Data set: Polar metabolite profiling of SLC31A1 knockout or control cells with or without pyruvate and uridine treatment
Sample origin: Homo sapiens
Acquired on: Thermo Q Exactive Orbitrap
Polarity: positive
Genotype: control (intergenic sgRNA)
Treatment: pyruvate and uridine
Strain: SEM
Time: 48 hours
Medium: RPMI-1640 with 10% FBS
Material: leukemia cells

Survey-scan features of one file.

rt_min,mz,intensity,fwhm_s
4.90,294.226,3.5e4,59
4.90,131.049,3.3e4,25
4.90,187.096,3.1e4,24
4.95,90.108,1.8e5,55
4.95,413.775,7.8e4,25
4.95,414.222,6.8e4,13
4.95,545.037,5.9e4,49
4.95,311.179,3.7e4,47
4.95,174.107,2.8e4,16
4.97,222.097,3.8e5,6
4.97,202.107,1.3e5,95
4.97,221.113,1.2e5,6
4.97,413.783,8.2e4,27
4.97,103.500,6.8e4,73
4.97,240.086,5.3e4,115
4.99,225.087,3.8e4,30
4.99,186.149,3.2e4,18
5.02,144.982,3.5e5,36
5.02,288.071,3.7e4,47
5.04,139.119,2.4e5,6
5.04,174.095,1.5e5,31
5.04,396.978,6.8e4,49
5.04,245.095,3.9e4,87
5.07,157.061,1.1e5,89
5.07,234.133,2.7e4,24
5.09,134.081,4.2e4,46
5.09,378.074,3.6e4,34
5.12,413.967,1.2e5,73
5.12,179.081,9.4e4,47
5.12,217.107,2.8e4,16
5.14,338.033,3.2e4,34
5.19,169.061,6.9e4,74
5.19,414.978,4.2e4,43
5.19,162.055,3.2e4,74
5.19,90.219,3.2e4,50
5.22,544.033,2.2e5,70
5.22,414.042,9.5e4,37
5.22,417.996,6.7e4,50
5.24,148.097,9.2e4,28
5.24,298.103,3.0e4,21
5.27,337.030,2.0e5,79
5.27,810.002,1.6e5,16
5.27,697.014,1.0e5,28
5.27,304.065,8.2e4,40
5.27,814.969,7.2e4,56
5.27,810.033,6.6e4,41
5.27,209.059,3.8e4,33
5.27,90.547,3.7e4,25
5.27,94.065,3.3e4,34
5.27,433.096,3.1e4,19
5.27,229.043,3.0e4,41
5.29,414.233,6.4e4,13
5.29,140.107,6.3e4,49
5.29,124.021,6.1e4,78
5.29,214.032,4.8e4,31
5.29,327.118,3.9e4,25
5.29,258.061,3.4e4,44
5.32,286.055,5.4e4,36
5.32,226.132,4.0e4,12
5.32,160.043,3.0e4,24
5.32,259.045,3.0e4,10
5.32,199.108,2.8e4,13
5.34,239.066,3.1e5,10
5.34,454.054,1.6e5,24
5.34,760.576,1.5e5,6
5.34,477.949,1.1e5,13
5.34,271.038,9.6e4,25
5.34,129.066,9.0e4,58
5.34,309.126,8.5e4,19
5.34,144.102,7.6e4,31
5.34,403.004,7.1e4,28
5.34,198.087,6.7e4,33
5.34,526.022,6.4e4,18
5.34,398.975,5.3e4,12
5.34,200.055,5.1e4,25
5.34,127.087,4.6e4,33
5.34,698.018,3.8e4,22
5.34,332.097,3.4e4,52
5.34,90.547,3.3e4,9
5.34,403.304,3.3e4,15
5.34,336.023,3.2e4,24
5.34,192.066,3.1e4,18
5.36,163.071,2.3e5,28
5.36,275.076,2.0e5,28
5.36,285.071,1.4e5,27
5.36,274.092,5.9e4,65
5.36,528.074,5.4e4,19
5.36,108.044,4.6e4,52
5.36,217.107,4.3e4,13
5.36,323.086,4.3e4,38
5.36,228.232,4.1e4,87
5.36,112.021,4.0e4,61
5.36,870.939,4.0e4,43
5.36,300.201,3.5e4,18
5.36,493.119,3.2e4,16
5.36,143.154,3.1e4,28
5.39,86.060,2.9e5,37
5.39,164.055,1.3e5,33
5.39,242.066,1.0e5,47
5.39,173.128,8.9e4,21
5.39,413.081,5.1e4,36
5.39,145.061,3.8e4,27
5.39,133.099,3.5e4,21
5.39,243.050,3.2e4,22
5.39,194.092,3.1e4,10
5.39,355.065,3.0e4,19
5.41,193.090,1.2e5,33
5.41,345.086,4.5e4,27
5.41,384.085,4.5e4,10
5.41,314.134,4.1e4,50
5.41,146.060,3.5e4,22
5.41,385.086,3.3e4,16
5.41,157.097,2.9e4,22
5.41,290.087,2.9e4,6
5.44,206.102,2.0e5,30
5.44,156.085,3.6e4,47
5.44,535.091,3.2e4,15
5.44,629.992,3.1e4,7
5.46,209.092,9.5e4,22
5.46,169.973,5.6e4,139
5.46,241.082,3.4e4,25
5.46,306.081,2.7e4,24
5.49,203.055,1.5e5,58
5.49,286.091,1.5e5,43
5.49,215.055,1.1e5,30
5.49,316.101,8.5e4,49
5.49,182.067,7.5e4,24
5.49,174.057,6.8e4,24
5.49,288.107,5.7e4,56
5.49,190.082,5.4e4,21
5.49,139.113,5.1e4,34
5.49,319.019,4.2e4,61
5.49,266.088,4.1e4,27
5.49,140.034,3.7e4,43
5.49,251.046,3.4e4,12
5.49,243.097,3.3e4,50
5.49,90.547,3.3e4,13
5.49,296.123,3.1e4,30
5.51,158.045,1.8e5,19
5.51,285.107,7.1e4,40
5.51,289.072,6.9e4,35
5.51,132.107,5.8e4,31
5.51,245.113,5.2e4,44
5.51,274.103,3.5e4,19
5.51,103.955,3.3e4,71
5.51,193.143,2.7e4,18
5.54,362.079,1.0e5,49
5.54,205.090,6.7e4,68
5.54,329.086,4.2e4,55
5.54,261.060,3.9e4,31
5.54,681.476,3.2e4,15
5.54,123.040,2.7e4,9
5.56,215.066,1.9e5,96
5.56,459.069,1.4e5,41
5.56,130.061,1.4e5,55
5.56,112.050,1.1e5,19
5.56,130.086,8.1e4,24
5.56,205.118,5.9e4,53
5.56,185.044,4.3e4,36
5.56,317.097,3.7e4,28
5.56,254.012,3.6e4,31
5.56,187.096,3.4e4,13
5.56,276.089,3.2e4,19
5.56,207.061,2.8e4,15
5.56,664.454,2.8e4,10
5.59,328.101,3.7e4,41
5.59,696.031,2.9e4,13
5.61,217.118,1.1e5,30
5.61,201.051,3.9e4,15
5.61,193.159,3.1e4,30
5.61,189.051,2.9e4,12
5.64,158.117,3.9e5,46
5.64,106.086,1.0e5,21
5.64,118.082,7.5e4,9
5.64,127.073,6.6e4,19
5.64,136.039,4.0e4,74
5.64,294.226,3.6e4,37
5.66,264.079,1.9e5,35
5.66,300.064,9.3e4,69
5.66,788.609,8.2e4,50
5.66,312.118,7.6e4,35
5.66,157.049,6.1e4,66
5.66,119.083,5.5e4,19
5.66,269.077,4.2e4,16
5.66,275.123,3.6e4,10
5.66,441.058,3.0e4,9
5.66,438.377,3.0e4,19
5.69,154.097,7.1e4,50
5.69,120.060,6.9e4,55
5.69,193.133,4.8e4,83
5.69,257.113,3.7e4,15
5.69,140.071,3.5e4,19
5.71,162.076,2.3e5,35
5.71,296.097,6.3e4,78
5.71,198.149,5.0e4,52
5.71,246.097,4.7e4,69
5.71,679.003,4.6e4,50
5.71,198.055,4.5e4,114
5.71,139.076,4.3e4,31
5.71,132.061,3.3e4,9
